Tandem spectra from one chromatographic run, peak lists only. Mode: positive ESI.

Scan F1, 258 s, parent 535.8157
144.076	999

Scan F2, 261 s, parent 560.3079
133.088	38
558.296	33
560.307	999

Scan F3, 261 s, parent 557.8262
133.086	437
144.077	999
188.102	473

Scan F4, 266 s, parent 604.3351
604.336	999
604.834	631

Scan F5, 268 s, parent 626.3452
144.077	65
623.836	45
626.346	999

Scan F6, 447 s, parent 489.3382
365.141	77
385.149	39
419.176	70
437.180	41
487.356	47
489.337	999

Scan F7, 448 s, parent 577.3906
577.391	999
577.873	44

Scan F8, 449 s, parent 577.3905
575.392	57
577.390	999

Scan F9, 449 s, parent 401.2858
296.294	999
297.296	279
298.299	51
399.175	32
401.286	180

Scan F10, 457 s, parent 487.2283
142.939	68
365.144	334
366.144	65
367.279	85
368.283	56
383.156	354
384.158	80
401.166	210
402.172	93
419.175	583
420.182	148
437.185	204
442.191	56
487.230	999

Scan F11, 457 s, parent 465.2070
365.144	106
366.141	31
383.155	99
385.291	999
386.292	305
387.295	50
401.161	101
419.172	172
420.177	32
437.186	72

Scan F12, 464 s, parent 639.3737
133.085	120
144.076	126
147.081	76
166.089	160
177.109	149
210.115	83
221.136	72
247.204	168
292.235	79
407.206	110
451.228	124
637.368	172
637.700	178
639.372	999

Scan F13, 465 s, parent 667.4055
133.085	999
144.076	733
166.090	535
177.112	388
196.109	397
240.108	435
247.204	768
291.229	392
331.173	392
339.151	386
407.201	835
451.232	935
496.261	383
665.425	409

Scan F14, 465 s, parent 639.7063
121.064	80
133.084	94
144.075	86
166.087	79
177.113	70
247.204	60
291.233	56
407.205	56
451.230	103
495.253	80
637.367	183
637.705	118
638.024	110
639.706	999

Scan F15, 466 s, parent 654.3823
133.086	47
144.075	94
147.078	42
166.088	52
177.110	68
247.204	58
291.227	73
363.176	63
407.203	94
451.229	48
652.042	100
652.373	141
652.703	47
654.383	999

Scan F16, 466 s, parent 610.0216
121.067	75
133.084	180
144.077	92
166.088	163
177.110	106
178.112	70
247.204	145
363.177	70
407.203	119
451.233	161
495.261	100
608.017	184
608.352	160
610.022	999

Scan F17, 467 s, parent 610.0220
133.085	67
144.079	75
166.088	100
177.112	72
188.102	43
247.205	62
363.177	73
407.202	72
451.224	92
495.256	54
539.275	40
608.012	101
608.351	138
610.022	999

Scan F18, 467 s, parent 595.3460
133.088	88
144.076	88
177.112	53
221.135	50
247.206	71
254.138	51
291.229	68
407.206	86
408.207	44
451.228	72
495.251	61
593.338	144
593.672	130
595.345	999

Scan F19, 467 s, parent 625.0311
133.085	130
177.110	64
247.207	112
363.176	57
407.200	118
451.232	94
452.230	57
495.251	105
622.389	56
622.687	83
622.895	90
623.026	120
623.363	85
625.032	999

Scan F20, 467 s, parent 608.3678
121.064	570
133.089	743
144.078	563
147.081	545
166.091	346
177.113	442
233.068	378
247.203	406
291.227	338
363.176	569
407.199	531
451.227	750
495.259	999
606.380	478

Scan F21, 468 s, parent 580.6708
133.089	93
177.111	103
221.139	49
247.203	66
291.226	81
331.171	50
407.201	148
451.228	97
495.251	111
578.364	96
578.664	211
578.861	61
579.002	217
580.669	999

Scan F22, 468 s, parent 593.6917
133.086	999
135.079	347
144.075	671
166.089	900
177.112	539
188.102	524
247.205	418
363.178	381
407.201	530
419.220	321
451.230	698
452.234	448
495.255	500
551.310	356

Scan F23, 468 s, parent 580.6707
121.064	53
133.088	79
144.077	150
163.108	51
177.110	71
188.102	70
225.126	56
407.200	58
451.228	95
495.254	94
578.664	235
578.856	55
579.002	153
580.670	999

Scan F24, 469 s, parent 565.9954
133.086	126
134.089	45
144.077	88
166.089	66
177.111	85
247.204	86
287.141	47
407.200	82
451.229	101
489.304	46
495.253	73
563.993	269
564.322	298
565.994	999

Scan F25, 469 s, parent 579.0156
121.064	429
133.086	884
144.076	748
166.089	535
177.110	955
247.204	556
363.176	490
407.205	946
451.228	999
495.256	517
575.292	511
576.289	727
577.279	931
577.366	742

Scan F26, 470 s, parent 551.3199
133.087	134
144.075	135
177.112	114
189.039	90
199.090	89
233.067	131
349.178	91
407.202	137
451.226	117
473.344	343
495.257	117
549.315	258
549.645	315
551.318	999

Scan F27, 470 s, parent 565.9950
121.066	86
122.063	72
133.085	123
247.203	83
287.144	67
291.233	66
407.205	197
451.224	101
479.243	64
495.259	101
539.282	101
563.990	195
564.318	200
565.992	999

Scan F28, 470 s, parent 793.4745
133.086	33
144.077	63
177.110	30
188.104	35
210.114	24
232.126	26
247.203	42
291.229	35
363.177	32
407.201	34
451.231	42
495.251	40
790.965	26
793.473	999

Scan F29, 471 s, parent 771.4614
133.084	36
144.076	52
166.088	19
177.109	34
188.101	32
221.137	16
232.133	17
247.202	30
291.232	25
451.224	38
539.274	19
768.462	18
769.470	20
771.459	999

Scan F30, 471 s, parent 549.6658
121.063	459
133.088	465
144.076	681
166.089	468
177.111	440
233.071	384
331.169	393
407.207	771
408.205	381
451.225	793
463.252	359
473.340	999
495.252	390
525.275	431

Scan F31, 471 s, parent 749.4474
133.086	58
166.088	30
177.112	36
188.102	18
247.206	26
291.226	33
407.203	24
451.228	27
452.233	13
495.256	21
701.376	13
746.947	20
747.447	15
749.448	999

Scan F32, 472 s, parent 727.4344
133.087	30
144.075	47
166.090	19
177.111	44
247.203	35
289.190	15
291.227	30
407.202	22
451.235	18
495.253	17
684.378	15
724.935	27
725.427	20
727.434	999

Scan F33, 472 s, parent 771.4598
133.086	23
144.076	27
166.089	31
177.113	21
188.100	21
247.205	48
291.230	39
407.197	25
451.234	32
452.230	22
705.418	25
768.506	22
768.958	19
771.458	999

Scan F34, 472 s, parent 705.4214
133.086	37
144.075	25
166.087	25
177.109	30
188.102	35
247.204	32
248.203	19
291.228	46
495.247	16
605.419	22
662.352	18
702.409	24
702.918	26
705.420	999

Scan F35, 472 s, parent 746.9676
133.087	781
135.081	310
144.077	495
163.111	252
165.091	318
166.089	868
177.111	999
188.102	464
221.138	252
247.204	625
291.229	514
451.229	772
495.260	311
745.430	257

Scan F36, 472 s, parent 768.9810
121.064	530
144.076	999
166.089	504
175.093	610
177.111	606
247.206	683
289.182	418
291.231	415
363.177	511
407.199	409
451.228	440
495.255	635
727.434	469
743.421	399

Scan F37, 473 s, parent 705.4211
121.064	11
133.085	16
144.078	12
166.089	14
177.112	14
188.105	13
247.206	21
291.231	12
407.204	17
451.231	21
702.416	18
702.916	16
703.435	14
705.422	999

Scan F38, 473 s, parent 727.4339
121.068	19
133.084	30
144.075	20
166.089	38
177.112	17
188.101	12
247.203	27
291.233	17
407.205	18
451.230	12
724.486	25
724.945	16
725.442	14
727.435	999

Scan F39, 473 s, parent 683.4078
133.086	42
144.076	22
166.091	24
177.111	30
247.203	27
291.226	22
407.204	21
451.229	21
605.420	44
680.404	37
680.459	25
680.896	25
681.453	22
683.408	999

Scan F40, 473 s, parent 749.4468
121.065	38
133.086	69
144.076	37
166.088	30
177.108	24
247.207	40
291.228	39
407.203	42
451.228	24
649.453	40
683.391	34
746.418	32
747.453	23
749.448	999

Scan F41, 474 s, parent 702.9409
121.065	336
133.084	474
144.077	999
166.088	658
177.111	668
221.140	436
247.205	711
291.226	858
363.175	459
451.231	776
495.251	356
605.424	761
606.428	434
701.342	389

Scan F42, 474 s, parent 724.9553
121.064	283
133.085	999
144.076	557
147.079	312
166.090	347
177.111	537
188.102	345
247.204	817
291.233	499
310.305	247
363.169	309
407.202	495
451.235	310
495.256	590

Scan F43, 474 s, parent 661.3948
133.086	20
144.076	19
149.094	13
166.089	20
177.113	26
221.136	12
247.206	24
291.228	12
407.203	19
451.229	18
495.256	16
658.386	21
658.888	26
661.395	999

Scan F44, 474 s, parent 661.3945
133.088	18
166.090	27
210.118	10
247.204	26
248.205	14
291.230	11
407.203	10
495.254	16
551.312	11
639.378	10
658.384	26
658.884	23
659.392	22
661.394	999

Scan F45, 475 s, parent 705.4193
133.084	26
144.076	19
166.088	23
188.105	19
247.201	27
291.232	24
451.227	26
605.423	75
606.426	38
639.384	21
702.427	36
702.911	22
703.413	21
705.423	999

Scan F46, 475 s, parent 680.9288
133.086	436
135.085	322
144.075	999
163.110	385
166.089	665
177.113	814
188.101	468
232.125	322
247.201	529
291.229	514
407.199	368
451.228	522
495.252	522
605.407	368

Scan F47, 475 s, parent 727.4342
133.084	28
144.075	27
166.090	28
177.114	27
199.125	29
221.139	36
408.205	51
451.224	28
649.443	51
684.399	27
724.492	42
724.928	33
725.457	34
727.433	999

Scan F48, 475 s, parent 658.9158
133.086	848
144.075	498
147.079	291
165.087	297
166.089	999
177.109	881
188.102	461
247.202	852
291.229	350
375.200	321
407.205	549
451.230	372
657.352	282
657.415	389

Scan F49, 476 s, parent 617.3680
121.065	19
133.086	32
144.074	26
166.087	15
177.108	38
291.227	14
383.698	14
407.200	23
451.229	19
574.311	16
614.351	43
614.862	40
615.358	20
617.367	999

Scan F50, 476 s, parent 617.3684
121.065	17
122.064	17
133.084	21
147.078	21
177.113	36
247.207	28
407.203	20
451.234	15
574.311	18
574.826	15
614.365	28
614.870	43
615.357	22
617.368	999

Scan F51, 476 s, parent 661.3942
133.085	20
144.074	40
145.123	16
166.088	15
177.111	39
291.230	16
451.227	31
485.280	15
595.351	14
658.388	27
658.721	24
658.884	28
659.392	29
661.394	999

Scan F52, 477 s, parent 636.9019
121.066	426
133.084	890
144.076	999
166.091	666
177.113	705
188.104	512
247.204	781
248.206	378
291.230	423
363.176	516
407.200	442
451.232	656
495.256	487
634.345	445

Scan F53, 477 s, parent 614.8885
121.063	333
133.086	896
144.078	333
166.088	529
177.111	999
188.105	259
247.203	508
291.232	431
331.170	278
407.202	448
441.241	340
451.226	453
495.255	285
539.283	300

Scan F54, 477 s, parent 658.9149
121.064	638
133.086	664
144.076	506
145.122	497
166.091	484
177.111	532
243.120	577
247.201	739
291.235	607
407.204	567
451.227	999
657.334	594
657.414	567

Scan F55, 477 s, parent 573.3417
102.066	31
144.079	34
166.087	33
177.112	35
247.203	36
291.223	37
407.205	37
451.227	34
495.259	59
539.284	38
570.330	53
570.828	40
571.339	31
573.341	999

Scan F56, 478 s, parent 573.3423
133.086	27
144.075	34
177.114	23
188.102	22
209.113	21
331.172	30
451.232	25
530.277	24
539.280	35
570.334	48
570.827	30
573.342	999

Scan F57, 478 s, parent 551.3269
133.086	39
184.073	37
247.204	32
363.169	31
548.385	80
548.827	54
549.317	59
551.329	999

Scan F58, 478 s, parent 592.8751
133.085	579
144.077	871
166.090	984
177.110	814
188.100	538
221.135	594
247.205	999
451.226	917
495.256	763

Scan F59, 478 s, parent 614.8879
133.086	793
144.074	843
227.197	750
247.203	514
407.205	548
613.370	999

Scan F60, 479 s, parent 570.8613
133.086	757
144.079	777
166.085	595
247.204	999
287.146	752
451.227	620

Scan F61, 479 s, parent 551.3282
133.085	61
147.079	34
166.091	33
177.111	45
247.204	32
287.146	43
407.203	43
451.227	45
548.321	36
548.802	37
549.335	44
551.327	999

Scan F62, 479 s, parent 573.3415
133.088	64
144.075	35
147.082	33
177.110	33
363.179	44
407.206	40
495.249	58
570.344	80
571.334	52
573.342	999

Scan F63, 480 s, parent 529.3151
133.082	98
144.078	81
247.209	47
407.204	62
451.229	86
526.815	44
527.305	45
529.314	999

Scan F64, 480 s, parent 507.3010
177.113	64
407.205	46
433.191	54
464.245	50
504.300	51
504.347	84
504.792	53
505.307	87
507.302	999

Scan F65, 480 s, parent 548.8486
133.086	759
184.071	844
419.221	839
488.263	856
546.302	999

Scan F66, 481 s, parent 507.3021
184.073	47
233.070	65
331.166	48
407.200	45
415.189	51
482.774	45
504.795	59
505.307	53
507.302	999

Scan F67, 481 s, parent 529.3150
133.085	49
247.202	61
526.297	57
529.316	999

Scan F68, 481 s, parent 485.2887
310.314	68
383.161	46
407.201	74
482.284	96
485.289	999

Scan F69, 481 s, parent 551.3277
227.199	137
548.333	68
549.328	52
551.328	999

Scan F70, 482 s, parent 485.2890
135.080	72
199.098	83
310.310	137
401.165	50
419.171	54
483.291	71
485.288	999

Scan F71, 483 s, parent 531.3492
529.312	104
529.815	114
531.349	999

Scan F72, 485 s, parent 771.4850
770.451	17
771.487	999
771.922	16
771.961	27

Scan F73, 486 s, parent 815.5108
815.512	999

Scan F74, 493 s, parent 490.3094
133.085	54
487.359	56
487.807	57
490.310	999

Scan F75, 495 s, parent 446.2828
133.087	63
443.279	65
443.330	97
444.334	75
446.282	999

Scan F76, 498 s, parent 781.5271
781.527	999

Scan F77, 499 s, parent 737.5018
737.500	999

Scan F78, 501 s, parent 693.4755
693.476	999

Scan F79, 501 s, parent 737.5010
737.498	999

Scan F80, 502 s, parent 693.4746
693.476	999

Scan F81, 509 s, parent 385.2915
297.277	13
324.324	188
325.326	68
385.291	999

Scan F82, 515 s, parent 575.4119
215.127	32
541.342	40
541.846	48
573.428	37
575.409	999

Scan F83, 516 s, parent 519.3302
133.084	51
333.190	50
516.330	61
517.369	471
519.329	999

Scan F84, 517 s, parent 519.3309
133.086	50
377.211	85
516.828	57
517.366	241
519.331	999

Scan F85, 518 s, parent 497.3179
133.085	34
331.162	35
375.203	34
377.210	34
497.316	999

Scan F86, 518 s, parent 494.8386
133.085	384
166.092	629
177.111	999
289.163	589

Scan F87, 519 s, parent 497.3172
133.084	61
144.073	38
177.108	75
289.167	31
333.187	45
494.805	52
497.318	999

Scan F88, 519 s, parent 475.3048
144.074	61
289.163	57
377.216	73
472.295	66
472.799	120
473.341	365
475.305	999

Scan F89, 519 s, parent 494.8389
133.083	624
144.076	614
177.111	999
233.068	568

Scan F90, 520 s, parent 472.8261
133.084	250
142.936	114
333.188	261
471.234	999

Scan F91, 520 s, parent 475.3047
144.078	47
282.272	51
333.187	81
414.281	42
472.236	54
472.791	75
473.236	90
473.342	199
475.303	999

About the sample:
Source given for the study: Homo sapiens
MS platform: maXis
Sample: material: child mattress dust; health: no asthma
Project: Mattress Dust
Repository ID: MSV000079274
